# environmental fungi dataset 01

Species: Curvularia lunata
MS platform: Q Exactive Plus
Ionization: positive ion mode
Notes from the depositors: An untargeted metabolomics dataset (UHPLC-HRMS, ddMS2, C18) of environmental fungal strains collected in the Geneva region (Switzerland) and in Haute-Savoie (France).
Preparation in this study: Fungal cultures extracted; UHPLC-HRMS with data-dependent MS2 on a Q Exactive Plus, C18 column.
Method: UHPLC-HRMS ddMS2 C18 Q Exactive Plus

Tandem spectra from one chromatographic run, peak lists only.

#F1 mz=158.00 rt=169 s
over 70%: m/z 125.0027
30 to 70%: m/z 97.0081
10 to 30%: m/z 106.9924,78.9977
up to 10%: m/z 139.0182

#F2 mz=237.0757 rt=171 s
over 70%: m/z 237.0756,219.0651
30 to 70%: m/z 153.0546,193.0495,69.0342
10 to 30%: m/z 213.9225,191.0701,147.0439,163.0752
up to 10%: m/z 135.0805,57.0343,55.9353,111.0446,119.0492,91.0547,183.9118,231.9326,197.0444

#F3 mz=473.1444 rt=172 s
over 70%: m/z 473.1442
30 to 70%: m/z 237.0757,219.0651
10 to 30%: m/z 193.0496,135.0805,163.0753,69.0342,147.0441
up to 10%: m/z 191.0704,153.0543,137.0597,91.0545,111.0445,119.0495,109.0652,263.0917,165.0548,305.1017

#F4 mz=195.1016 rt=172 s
over 70%: m/z 111.0444
30 to 70%: m/z 139.0390,131.0856,135.0804,107.0859,135.0442,149.0961,177.0910
10 to 30%: m/z 195.1019,91.0548,79.0549,71.0135,93.0704,159.0805,107.0495,105.0703,121.1013,167.1066

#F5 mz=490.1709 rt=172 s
over 70%: m/z 473.1445
30 to 70%: m/z 237.0757
10 to 30%: m/z 219.0651,193.0496
up to 10%: m/z 135.0805,163.0752,191.0706,69.0342,147.0444,490.1703

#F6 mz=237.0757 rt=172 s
over 70%: m/z 237.0758,219.0652
30 to 70%: m/z 153.0547,193.0497,69.0342
10 to 30%: m/z 191.0703,213.9224,147.0439,135.0806
up to 10%: m/z 163.0752,91.0548,55.9353,111.0442,57.0343,119.0496,201.9228,231.9333,203.9380

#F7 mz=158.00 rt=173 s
over 70%: m/z 125.0026
30 to 70%: m/z 97.0081
10 to 30%: m/z 106.9923,78.9976
up to 10%: m/z 139.0180

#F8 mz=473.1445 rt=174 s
over 70%: m/z 473.1442
30 to 70%: m/z 237.0756,219.0651
10 to 30%: m/z 193.0496,69.0342
up to 10%: m/z 135.0804,147.0438,191.0704,163.0754,111.0443,153.0548,72.0815

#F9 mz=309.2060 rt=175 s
over 70%: m/z 309.2059,109.0652,137.0598
30 to 70%: m/z 291.1954,81.0705,79.0549,71.0499,95.0860,273.1848,135.1169,93.0704
10 to 30%: m/z 121.1015,67.0550,107.0860,91.0546,107.0496,165.0911,95.0497

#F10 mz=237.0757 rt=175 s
over 70%: m/z 237.0758,219.0652
30 to 70%: m/z 153.0547,193.0496,69.0342
10 to 30%: m/z 213.9226,135.0806,147.0441,191.0703,163.0753
up to 10%: m/z 55.9353,91.0547,119.0492,183.9112,111.0442,203.9386,201.9230,57.0342

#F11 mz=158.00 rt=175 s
over 70%: m/z 125.0027
30 to 70%: m/z 97.0081
10 to 30%: m/z 106.9923,78.9977
up to 10%: m/z 139.0182

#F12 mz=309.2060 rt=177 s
over 70%: m/z 309.2058,109.0651,137.0597
30 to 70%: m/z 291.1955,81.0705,79.0549,71.0499,95.0860,273.1845,93.0704,135.1168
10 to 30%: m/z 121.1013,67.0550,107.0858,95.0497,107.0494,91.0548,147.0808

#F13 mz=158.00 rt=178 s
over 70%: m/z 125.0026
30 to 70%: m/z 97.0081
10 to 30%: m/z 106.9923,78.9977
up to 10%: m/z 139.0181

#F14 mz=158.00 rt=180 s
over 70%: m/z 125.0027
30 to 70%: m/z 97.0081
10 to 30%: m/z 106.9924,78.9977
up to 10%: m/z 139.0182

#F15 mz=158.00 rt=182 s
over 70%: m/z 125.0027
30 to 70%: m/z 97.0081
10 to 30%: m/z 106.9923,78.9977
up to 10%: m/z 139.0181

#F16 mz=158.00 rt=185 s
over 70%: m/z 125.0027
30 to 70%: m/z 97.0081
10 to 30%: m/z 106.9923,78.9977
up to 10%: m/z 139.0181

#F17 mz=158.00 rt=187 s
over 70%: m/z 125.0027
30 to 70%: m/z 97.0081
10 to 30%: m/z 106.9923,78.9977
up to 10%: m/z 139.0182,158.0030

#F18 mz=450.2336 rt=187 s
over 70%: m/z 433.2068,155.0702
30 to 70%: m/z 450.2332
10 to 30%: m/z 83.0498,111.0444,173.0809,217.1066,55.0551
up to 10%: m/z 389.1794,127.0754,113.0598,129.0546,101.0603,261.1332

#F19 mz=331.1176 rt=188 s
over 70%: m/z 331.1175
30 to 70%: m/z 215.0703
10 to 30%: m/z 253.0859,173.0598,139.0390,85.0290,191.0339,187.0751,229.0861
up to 10%: m/z 257.0817,145.0647,165.0911,281.0800,117.0701,91.0549,115.0546,69.0342,245.0807

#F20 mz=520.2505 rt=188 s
over 70%: m/z 100.0762
30 to 70%: m/z 503.2231,111.0444,72.0815,358.1501
10 to 30%: m/z 128.0706,83.0496,153.0549,55.0551,475.2301,461.2126,376.1590
up to 10%: m/z 81.0342,520.2497,443.2022,316.1396,231.0862

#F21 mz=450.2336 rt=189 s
over 70%: m/z 433.2070,155.0703
30 to 70%: m/z 450.2337
10 to 30%: m/z 83.0498,111.0444,173.0810,217.1069,55.0551
up to 10%: m/z 113.0600,389.1811,127.0757

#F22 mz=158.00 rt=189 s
over 70%: m/z 125.0027
30 to 70%: m/z 97.0081
10 to 30%: m/z 106.9924,78.9977
up to 10%: m/z 139.0180

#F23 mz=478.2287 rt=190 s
over 70%: m/z 100.0761
30 to 70%: m/z 111.0444,460.2184,57.0708,72.0815,400.1975
10 to 30%: m/z 128.0707,358.1507,153.0545,83.0499,315.1419,333.1549
up to 10%: m/z 273.1332,55.0551,195.1028,81.0340,69.0343,93.0341

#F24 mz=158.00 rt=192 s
over 70%: m/z 125.0026
30 to 70%: m/z 97.0081
10 to 30%: m/z 106.9923,78.9976
up to 10%: m/z 139.0181

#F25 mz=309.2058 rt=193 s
over 70%: m/z 309.2055,109.0651,137.0596
30 to 70%: m/z 81.0705,291.1950,273.1847,95.0860,79.0548,71.0499,93.0704,135.1167
10 to 30%: m/z 67.0550,121.1013,107.0860,95.0495,147.0805,165.0909,119.0856

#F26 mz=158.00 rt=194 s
over 70%: m/z 125.0026
30 to 70%: m/z 97.0080
10 to 30%: m/z 106.9922,78.9976
up to 10%: m/z 139.0181

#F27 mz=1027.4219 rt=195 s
over 70%: m/z 525.2052
10 to 30%: m/z 398.1418,380.1312
up to 10%: m/z 253.0687,100.0761,168.0631,338.1207,111.0441

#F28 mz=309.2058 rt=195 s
over 70%: m/z 309.2059,109.0652,137.0598
30 to 70%: m/z 291.1953,81.0705,95.0860,71.0499,79.0549,273.1849,135.1168,93.0704
10 to 30%: m/z 121.1013,67.0551,107.0860,91.0548,107.0495,165.0911,147.0803

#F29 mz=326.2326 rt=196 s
over 70%: m/z 309.2060
10 to 30%: m/z 109.0651,137.0597,291.1949,79.0548,81.0708,273.1845
up to 10%: m/z 95.0860,71.0498,135.1169,93.0701,121.1014,107.0494,107.0860

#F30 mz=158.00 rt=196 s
over 70%: m/z 125.0027
30 to 70%: m/z 97.0081
10 to 30%: m/z 106.9924,78.9977,102.0918
up to 10%: m/z 139.0184,57.0707

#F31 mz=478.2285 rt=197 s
over 70%: m/z 100.0762,111.0445
30 to 70%: m/z 400.1970,460.2188,57.0707,72.0815
10 to 30%: m/z 153.0546,83.0498,128.0706,315.1448,358.1497,55.0550,273.1327
up to 10%: m/z 69.0342,333.1544,231.0863,478.2252,85.0656

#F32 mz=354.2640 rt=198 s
over 70%: m/z 309.2060
10 to 30%: m/z 354.2657,137.0598
up to 10%: m/z 109.0650,291.1956,81.0704

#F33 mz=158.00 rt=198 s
over 70%: m/z 125.0027
30 to 70%: m/z 97.0081
10 to 30%: m/z 106.9923,102.0918,78.9977
up to 10%: m/z 57.0707,139.0182,158.0029

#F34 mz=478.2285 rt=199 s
over 70%: m/z 100.0761,111.0444
30 to 70%: m/z 400.1963,460.2175,57.0707,72.0815
10 to 30%: m/z 153.0547,83.0497,128.0707,358.1490,315.1441,55.0551,333.1542
up to 10%: m/z 273.1339,93.0342,231.0865,195.1015,69.0343

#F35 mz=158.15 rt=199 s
over 70%: m/z 125.0027
30 to 70%: m/z 158.1539,97.0081
10 to 30%: m/z 106.9923,102.0918,78.9977
up to 10%: m/z 57.0707,139.0181

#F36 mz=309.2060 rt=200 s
over 70%: m/z 309.2058
30 to 70%: m/z 109.0651,137.0597,81.0705,291.1949
10 to 30%: m/z 79.0549,95.0860,273.1850,71.0499,93.0704,135.1170,107.0496,67.0550,121.1015,91.0547,107.0861
up to 10%: m/z 147.0806,165.0907

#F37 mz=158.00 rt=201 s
over 70%: m/z 125.0027
30 to 70%: m/z 97.0081
10 to 30%: m/z 106.9923,78.9977
up to 10%: m/z 102.0918,139.0182

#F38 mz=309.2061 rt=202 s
over 70%: m/z 309.2058,109.0652,137.0597
30 to 70%: m/z 95.0860,81.0705,291.1952,273.1846,79.0549
10 to 30%: m/z 71.0499,135.1168,93.0704,67.0550,113.0965,107.0494,107.0859,121.1012,91.0547,145.1012

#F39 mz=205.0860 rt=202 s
over 70%: m/z 205.0859,161.0960
10 to 30%: m/z 187.0752,91.0548,119.0494,107.0495,133.0649,151.0390
up to 10%: m/z 105.0702,163.0389,146.0724,159.0807,133.1009,131.0854,149.0233,143.0861,128.0622,145.0649

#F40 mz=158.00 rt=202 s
over 70%: m/z 125.0027
30 to 70%: m/z 97.0081
10 to 30%: m/z 106.9924,78.9977
up to 10%: m/z 102.0918,139.0182

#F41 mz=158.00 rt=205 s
over 70%: m/z 125.0027
30 to 70%: m/z 97.0081
10 to 30%: m/z 106.9924,78.9977
up to 10%: m/z 102.0918,139.0183

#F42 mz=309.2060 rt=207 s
over 70%: m/z 309.2053
30 to 70%: m/z 109.0652,137.0599,291.1952
10 to 30%: m/z 81.0705,79.0549,93.0703,273.1862,95.0861,67.0551,71.0498,135.1172
up to 10%: m/z 159.1171,113.0959,121.1014,107.0493,223.1342,107.0864

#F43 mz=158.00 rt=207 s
over 70%: m/z 125.0027
30 to 70%: m/z 97.0081
10 to 30%: m/z 106.9923,78.9977
up to 10%: m/z 139.0182,102.0918,148.0186

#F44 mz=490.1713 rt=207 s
over 70%: m/z 473.1441
30 to 70%: m/z 149.0234
10 to 30%: m/z 429.1179,193.0494,385.0917
up to 10%: m/z 121.0286,341.0658,359.0762,175.0392

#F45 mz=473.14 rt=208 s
over 70%: m/z 473.1442,149.0234
10 to 30%: m/z 193.0496,429.1181,385.0920
up to 10%: m/z 121.0286,359.0766,341.0657,175.0384,65.0393,139.0388,133.0283

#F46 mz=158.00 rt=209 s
over 70%: m/z 125.0027
30 to 70%: m/z 97.0081
10 to 30%: m/z 106.9923,78.9977
up to 10%: m/z 139.0182,102.0918,148.0185

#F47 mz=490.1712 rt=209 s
over 70%: m/z 473.1441
30 to 70%: m/z 149.0234
10 to 30%: m/z 429.1167,193.0495,385.0918

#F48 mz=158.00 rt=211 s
over 70%: m/z 125.0027
30 to 70%: m/z 97.0081
10 to 30%: m/z 106.9923,78.9977
up to 10%: m/z 139.0183

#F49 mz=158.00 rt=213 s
over 70%: m/z 125.0028
30 to 70%: m/z 97.0081
10 to 30%: m/z 106.9924,78.9977
up to 10%: m/z 139.0182

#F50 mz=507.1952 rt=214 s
over 70%: m/z 507.1947
10 to 30%: m/z 380.1305,111.0443
up to 10%: m/z 253.0672,83.0498,369.4076,404.2814,300.8455,246.3076,57.9966

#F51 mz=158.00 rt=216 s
over 70%: m/z 125.0027
30 to 70%: m/z 97.0081
10 to 30%: m/z 106.9924,78.9977
up to 10%: m/z 139.0181,148.0186

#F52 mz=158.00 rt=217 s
over 70%: m/z 125.0027
30 to 70%: m/z 97.0081
10 to 30%: m/z 106.9924,78.9977
up to 10%: m/z 139.0182,158.0028

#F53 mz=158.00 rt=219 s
over 70%: m/z 125.0027
30 to 70%: m/z 97.0081
10 to 30%: m/z 106.9924,78.9977
up to 10%: m/z 139.0182,148.0186

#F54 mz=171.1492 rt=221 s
over 70%: m/z 171.1493
30 to 70%: m/z 89.0716,72.0452
10 to 30%: m/z 83.0862,55.0551
up to 10%: m/z 148.0185,65.8823,97.0082,69.0705,126.9558,130.0081

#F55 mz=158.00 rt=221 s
over 70%: m/z 125.0027
30 to 70%: m/z 97.0081
10 to 30%: m/z 106.9924,78.9977
up to 10%: m/z 139.0183

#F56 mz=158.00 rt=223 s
over 70%: m/z 125.0027
30 to 70%: m/z 97.0081
10 to 30%: m/z 106.9924,78.9977
up to 10%: m/z 139.0182

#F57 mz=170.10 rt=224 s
over 70%: m/z 170.0964
30 to 70%: m/z 128.9509,146.9614
10 to 30%: m/z 93.0579,92.0501
up to 10%: m/z 55.9353,146.9806,88.9690,114.9718,128.9710,105.9557,70.9585

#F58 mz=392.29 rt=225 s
over 70%: m/z 149.0234
30 to 70%: m/z 150.0268
10 to 30%: m/z 71.0862,167.0340,57.0708
up to 10%: m/z 168.0374,121.0288,72.0896,280.1626,58.0740

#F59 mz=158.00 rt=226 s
over 70%: m/z 125.0028
30 to 70%: m/z 97.0081
10 to 30%: m/z 106.9924,78.9977
up to 10%: m/z 139.0183,148.0184

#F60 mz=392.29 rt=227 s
over 70%: m/z 149.0235
30 to 70%: m/z 150.0268
10 to 30%: m/z 71.0863,167.0340
up to 10%: m/z 57.0708,168.0374,121.0285,72.0896,280.1636,113.1332

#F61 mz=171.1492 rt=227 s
over 70%: m/z 171.1493
30 to 70%: m/z 89.0716,72.0452
10 to 30%: m/z 83.0863
up to 10%: m/z 148.0188,55.0551,97.0082,69.0706,144.9662,126.9557,120.0239,130.0084

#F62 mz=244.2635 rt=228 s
over 70%: m/z 244.2637
10 to 30%: m/z 62.0609,57.0708
up to 10%: m/z 71.0862,85.1019

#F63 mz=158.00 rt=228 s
over 70%: m/z 125.0028
30 to 70%: m/z 97.0082
10 to 30%: m/z 106.9924,78.9978
up to 10%: m/z 139.0182,148.0186

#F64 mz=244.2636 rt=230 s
over 70%: m/z 244.2636
10 to 30%: m/z 57.0708,62.0609
up to 10%: m/z 71.0864,85.1018

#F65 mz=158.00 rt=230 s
over 70%: m/z 125.0028
30 to 70%: m/z 97.0081
10 to 30%: m/z 106.9924,78.9977
up to 10%: m/z 139.0184

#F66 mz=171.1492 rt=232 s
over 70%: m/z 171.1493
30 to 70%: m/z 89.0716,72.0452
10 to 30%: m/z 83.0863
up to 10%: m/z 55.0551,148.0186,97.0081,69.0706,120.0238,130.0080,126.9556,88.9531

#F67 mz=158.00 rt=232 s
over 70%: m/z 125.0028
30 to 70%: m/z 97.0082
10 to 30%: m/z 106.9924,78.9978
up to 10%: m/z 139.0183

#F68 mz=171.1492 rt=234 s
over 70%: m/z 171.1493
30 to 70%: m/z 89.0716,72.0452
10 to 30%: m/z 83.0862
up to 10%: m/z 55.0552,148.0186,97.0083,69.0705,130.0078,88.9529,126.9556,120.0239

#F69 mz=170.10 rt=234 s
over 70%: m/z 170.0965
30 to 70%: m/z 146.9615,128.9510
10 to 30%: m/z 93.0580,92.0501
up to 10%: m/z 146.9805,55.9353,88.9692,128.9712,114.9717,70.9584,105.9556

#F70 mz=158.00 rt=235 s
over 70%: m/z 125.0028
30 to 70%: m/z 97.0081
10 to 30%: m/z 106.9924,78.9977
up to 10%: m/z 139.0182,102.0919,158.0031

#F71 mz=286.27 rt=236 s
over 70%: m/z 268.2635,286.2741
30 to 70%: m/z 86.0607
10 to 30%: m/z 57.0708,100.0764
up to 10%: m/z 71.0864,58.0658

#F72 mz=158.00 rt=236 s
over 70%: m/z 125.0028
30 to 70%: m/z 97.0082
10 to 30%: m/z 106.9924,78.9977
up to 10%: m/z 139.0182

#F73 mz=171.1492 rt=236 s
over 70%: m/z 171.1492
30 to 70%: m/z 89.0716,72.0452
10 to 30%: m/z 83.0862,55.0551
up to 10%: m/z 148.0184,97.0081,144.9659,130.0079,69.0706,120.0237,126.9555

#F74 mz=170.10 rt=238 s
over 70%: m/z 170.0965
10 to 30%: m/z 93.0579,128.9510,146.9615,92.0501
up to 10%: m/z 55.9353,146.9805,88.9690,128.9713,65.0394,114.9717
